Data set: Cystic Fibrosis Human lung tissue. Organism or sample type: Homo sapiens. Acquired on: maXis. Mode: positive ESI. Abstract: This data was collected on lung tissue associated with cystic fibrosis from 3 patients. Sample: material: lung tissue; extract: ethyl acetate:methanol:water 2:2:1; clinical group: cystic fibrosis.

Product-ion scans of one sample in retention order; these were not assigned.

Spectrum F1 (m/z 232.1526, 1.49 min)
144.0995		17
173.0801		41
174.0815		12
232.1525		100

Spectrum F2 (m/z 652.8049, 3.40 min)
129.1019		46
147.1122		12
213.0839		15
226.1175		26
244.1264		8
258.1464		9
344.1263		6
415.1623		8
544.2047		22
652.8071		100

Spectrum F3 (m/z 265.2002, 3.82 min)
112.1161		5
198.1543		18
199.1523		5
206.1682		5
207.1610		12
215.1738		6
235.1729		19
244.1772		57
256.1987		10
265.2010		100

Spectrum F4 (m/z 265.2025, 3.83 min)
147.1151		2
198.1553		20
206.1712		10
207.1598		9
215.1742		3
235.1731		20
244.1784		56
245.1799		4
256.1977		4
265.2021		100

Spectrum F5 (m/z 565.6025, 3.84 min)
129.1022		27
209.0892		6
213.0842		9
215.1367		9
226.1186		13
240.1324		8
244.1280		10
344.1300		6
409.2121		9
565.6037		100

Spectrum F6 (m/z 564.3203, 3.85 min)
120.0798		20
129.1030		100
147.1125		35
213.0842		31
215.1362		23
226.1191		30
240.1335		27
262.1370		26
344.1262		21
547.3308		21

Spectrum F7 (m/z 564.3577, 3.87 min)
129.1010		100
215.1336		26
226.1167		22
240.1327		27
262.1384		24
265.1103		23
328.1144		21
344.1217		22
520.2748		31
564.3575		22

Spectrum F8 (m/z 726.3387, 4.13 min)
129.1016		27
226.1176		8
240.1322		16
294.1802		7
344.1245		10
415.1650		7
544.1989		9
723.3540		6
723.8507		7
726.3386		100

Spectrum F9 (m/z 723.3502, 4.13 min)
129.1031		100
213.0869		22
226.1124		31
237.1196		27
240.1312		21
244.1304		25
294.1789		44
344.1315		19
721.3739		18
723.3537		37

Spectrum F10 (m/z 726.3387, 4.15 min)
129.1022		35
213.0812		7
226.1156		19
240.1309		14
244.1311		7
277.1513		7
294.1777		13
544.2107		12
545.2097		6
726.3374		100

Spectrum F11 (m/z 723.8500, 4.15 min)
129.1021		100
226.1166		40
227.0687		21
240.1336		63
244.1259		25
294.1821		49
355.1608		21
516.2068		27
544.2029		54
723.8434		42

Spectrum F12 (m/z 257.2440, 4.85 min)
152.0615		16
165.0693		14
166.0760		7
167.0856		100
168.0881		17

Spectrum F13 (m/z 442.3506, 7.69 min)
119.0827		3
144.1034		4
145.0501		7
442.3510		100

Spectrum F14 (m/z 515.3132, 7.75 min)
104.1089		41
146.9815		37
313.2733		35
314.2675		7
415.2195		10
459.2479		100
460.2469		13
515.3060		10

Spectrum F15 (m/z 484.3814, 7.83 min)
98.9828		8
155.0060		12
229.0378		8
247.0585		7
313.2711		100
314.2717		23
449.2618		19
467.3550		4
468.3542		9
484.3770		4

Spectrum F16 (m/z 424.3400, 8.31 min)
144.1053		6
363.2475		16
364.2542		17
365.2686		12
422.3177		7
424.3398		100

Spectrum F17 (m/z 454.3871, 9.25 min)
144.0985		14
145.1042		4
149.1317		6
454.3858		100

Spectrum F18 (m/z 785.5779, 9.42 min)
125.0000		4
146.9789		13
184.0714		100
185.0764		8
598.4882		5
780.5607		5
781.5585		20
782.5667		34
783.5717		31
785.5864		5

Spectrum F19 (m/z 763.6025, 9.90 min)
125.0002		4
184.0722		100
185.0750		10
186.0771		4
759.5706		30
760.5767		24
761.5807		6

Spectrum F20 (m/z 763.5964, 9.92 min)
124.9983		6
184.0717		100
185.0735		15
759.5657		16
760.5753		25
761.5731		5

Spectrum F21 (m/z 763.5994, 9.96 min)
125.0007		3
184.0722		100
185.0753		22
186.0780		6
627.5300		3
759.5697		28
760.5759		25
761.5757		10

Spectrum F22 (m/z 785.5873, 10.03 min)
125.0020		9
146.9794		6
184.0724		100
185.0758		10
781.5485		7
782.5643		21
783.5663		13
785.5908		17

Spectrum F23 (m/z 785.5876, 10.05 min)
125.0014		6
146.9809		6
184.0723		100
185.0743		8
186.0762		4
781.5621		6
782.5633		19
783.5716		12
785.5863		15

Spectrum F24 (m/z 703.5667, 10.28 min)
184.0710		100
185.0714		6
703.5754		13

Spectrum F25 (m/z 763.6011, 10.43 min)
125.0002		3
184.0728		100
185.0751		9
627.5341		3
759.5741		22
760.5739		14
761.5840		5

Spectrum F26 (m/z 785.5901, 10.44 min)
146.9819		4
184.0735		100
185.0770		7
782.5674		4
783.5726		5
785.5877		13

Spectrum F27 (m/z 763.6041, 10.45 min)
184.0726		100
185.0766		11
186.0762		4
759.5727		16
760.5782		14
761.5859		4

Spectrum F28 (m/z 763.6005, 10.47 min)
124.9993		5
184.0722		100
185.0756		21
186.0791		4
627.5360		4
759.5724		27
760.5790		19
761.5730		7

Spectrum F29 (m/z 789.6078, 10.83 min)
120.9615		5
125.0007		6
164.0064		3
184.0714		100
185.0736		13
186.0745		5
785.5802		20
786.5878		15
787.5841		3
789.6144		8

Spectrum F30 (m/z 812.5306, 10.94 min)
184.0719		100
185.0754		13
627.5360		9
628.5352		9
629.5304		6
808.5771		18
809.5933		13
810.5922		15
812.5212		10

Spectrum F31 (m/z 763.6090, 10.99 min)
125.0001		4
184.0730		100
185.0755		15
186.0788		4
759.5763		23
760.5787		15
761.5823		5

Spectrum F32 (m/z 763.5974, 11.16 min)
125.0016		4
184.0739		100
185.0757		8
186.0770		5
759.5769		16
760.5811		13
761.5815		3

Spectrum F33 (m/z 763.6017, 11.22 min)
184.0710		100
185.0738		11
186.0762		5
759.5613		22
760.5760		13
761.5745		9

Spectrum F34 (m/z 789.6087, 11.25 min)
124.9987		4
146.9812		5
184.0723		100
185.0745		14
186.0755		7
603.5244		3
785.5868		31
786.5881		24
787.5880		7
789.6063		5

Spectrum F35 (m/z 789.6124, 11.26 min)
124.9990		5
146.9824		3
184.0717		100
185.0743		13
186.0757		3
603.5312		3
785.5811		24
786.5896		13
787.5931		8

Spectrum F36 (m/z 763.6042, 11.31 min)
124.9974		5
184.0725		100
185.0751		17
577.5111		5
627.5355		4
759.5775		22
760.5804		17
761.5749		7

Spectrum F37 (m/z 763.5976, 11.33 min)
125.0008		4
184.0722		100
185.0759		10
186.0704		5
514.4595		6
627.5217		4
759.5707		24
760.5696		28
761.5774		5
763.5862		6

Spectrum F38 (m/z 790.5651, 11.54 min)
146.9805		10
184.0711		100
185.0748		8
603.5287		8
607.5023		5
731.4913		4
786.5980		7
787.5906		7
788.6118		10
790.5631		25

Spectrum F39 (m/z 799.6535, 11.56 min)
124.9941		6
146.9778		11
184.0708		100
185.0714		17
795.5947		19
796.5906		31
797.5790		20

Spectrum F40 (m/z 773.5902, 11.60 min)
125.0013		5
166.0660		3
184.0717		100
185.0751		14
186.0771		6
769.5952		29
770.5925		18
771.5942		12

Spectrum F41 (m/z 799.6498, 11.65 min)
124.9994		6
167.9866		5
184.0735		100
185.0770		20
186.0782		7
795.6159		22
796.5173		5
796.6115		30
797.6061		16

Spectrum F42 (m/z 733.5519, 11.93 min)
184.0720		100
185.0751		9
547.4719		6
729.5195		5
730.5322		5
731.6133		16
733.5623		11

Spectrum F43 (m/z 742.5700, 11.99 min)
104.1050		4
124.9967		7
184.0725		100
185.0728		8
603.5383		7
604.5511		5
740.5518		4
742.5710		20

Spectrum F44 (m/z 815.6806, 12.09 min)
184.0714		100
185.0735		28
339.2838		54
340.2915		33
361.2706		47
362.2756		18
624.5070		10
811.6046		30
812.6057		16
813.5986		9

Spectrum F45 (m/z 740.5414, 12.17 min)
124.9995		5
184.0734		100
185.0781		8
311.2582		12
312.2584		7
339.2848		7
597.4912		17
598.4842		8
736.5721		12
738.5127		11

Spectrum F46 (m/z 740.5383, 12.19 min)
125.0002		9
184.0723		100
185.0761		8
311.2616		5
597.4874		14
598.4859		10
603.5490		8
736.5853		12
738.5020		8

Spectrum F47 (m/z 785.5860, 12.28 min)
125.0011		6
184.0717		100
185.0753		10
313.2708		16
337.2705		9
599.4983		58
600.4968		20
781.5618		7
783.6154		7
785.5841		12

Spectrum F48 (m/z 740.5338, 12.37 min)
184.0736		100
185.0756		11
239.2388		9
549.4896		74
550.4949		31
551.4989		12
597.4799		17
598.4933		9
736.5846		16
737.5786		10

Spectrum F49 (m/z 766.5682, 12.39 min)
121.1003		7
124.9973		7
184.0719		100
185.0721		10
311.2538		9
313.2761		5
339.2831		6
575.4974		20
576.5048		19
762.5905		8

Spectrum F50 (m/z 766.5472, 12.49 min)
184.0723		100
185.0749		11
338.2790		7
575.5010		79
576.5031		30
577.5111		11
623.5076		8
762.5920		15
763.5930		8
764.5150		8

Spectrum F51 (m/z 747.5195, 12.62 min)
184.0729		100
185.0760		11
337.2779		5
575.5007		5
576.5010		6
744.5966		15
745.5861		21

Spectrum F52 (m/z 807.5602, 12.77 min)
184.0727		100
185.0755		5

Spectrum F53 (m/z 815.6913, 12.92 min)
184.0713		100
185.0750		16
186.0777		9
341.3073		9
361.2744		7
463.2163		10
628.5376		5
811.5995		48
812.6088		11
813.6158		7

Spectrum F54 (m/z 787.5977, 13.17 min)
184.0718		100
185.0747		11
601.5095		18
602.5215		8
649.5193		8
783.5663		9
784.5756		7
787.5942		19

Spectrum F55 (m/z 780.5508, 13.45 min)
124.9988		7
146.9817		12
184.0720		100
185.0743		4
387.2733		4
599.4966		6
723.4948		4
780.5512		32

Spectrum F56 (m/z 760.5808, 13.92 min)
125.0001		3
184.0720		100
185.0751		5
760.5811		30

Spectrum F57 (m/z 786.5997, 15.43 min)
146.9827		4
184.0722		100
185.0750		9
441.2364		3
782.5656		6
783.5665		7
784.5883		7
786.5983		39

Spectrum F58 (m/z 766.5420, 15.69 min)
146.9828		6
184.0726		100
185.0751		19
186.0742		15
577.5143		8
625.5233		29
626.5203		13
762.5958		24
763.5975		10
766.5358		9

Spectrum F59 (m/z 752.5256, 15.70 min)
125.0017		6
146.9833		11
184.0726		100
185.0761		5
385.2739		5
725.5676		8
726.5629		5

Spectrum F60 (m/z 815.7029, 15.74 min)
184.0724		100
185.0803		15
186.0721		8
760.5955		8
811.6083		29
812.6053		16
813.6084		6
